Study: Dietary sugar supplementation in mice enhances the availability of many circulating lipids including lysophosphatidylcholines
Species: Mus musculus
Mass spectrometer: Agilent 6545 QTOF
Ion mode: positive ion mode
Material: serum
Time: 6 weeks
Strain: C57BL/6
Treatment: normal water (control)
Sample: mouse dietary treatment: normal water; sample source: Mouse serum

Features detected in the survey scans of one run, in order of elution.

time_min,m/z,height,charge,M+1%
1.64,159.1,1.3e3,-,-
1.64,744.5,3.2e2,-,-
1.64,1166.7,3.0e2,-,-
1.65,345.2,9.2e2,1,34
1.65,760.5,3.7e2,-,-
1.65,281.2,3.5e2,-,-
1.65,251.2,7.3e2,-,-
1.65,264.2,3.3e2,-,-
1.66,282.3,3.9e2,-,-
1.66,990.7,3.3e2,-,-
1.66,610.8,3.0e2,-,-
1.67,669.0,3.2e2,-,-
1.67,1342.7,3.0e2,-,-
1.67,192.1,2.8e2,-,-
1.67,207.1,2.6e2,-,-
1.69,181.2,4.8e2,-,-
1.69,236.2,3.9e2,-,-
1.69,414.2,3.2e2,-,-
1.70,165.1,4.9e2,-,-
1.70,587.4,2.9e2,-,-
1.71,220.1,1.4e3,-,-
1.71,222.1,6.5e2,-,-
1.71,231.1,4.3e2,-,-
1.72,334.3,1.1e3,1,29
1.72,445.6,9.5e2,-,-
1.72,327.1,4.0e2,-,-
1.73,195.1,5.6e2,-,-
1.74,198.2,1.3e3,-,-
1.74,403.2,6.5e2,-,-
1.74,207.1,4.5e2,-,-
1.74,202.2,4.4e2,-,-
1.74,214.2,4.2e2,-,-
1.75,266.2,1.8e3,-,-
1.75,225.1,1.1e3,-,-
1.75,209.2,7.4e2,-,-
1.75,186.1,4.3e2,-,-
1.75,760.5,4.3e2,-,-
1.75,163.1,4.1e2,-,-
1.75,381.3,3.5e2,-,-
1.76,244.2,5.4e2,-,-
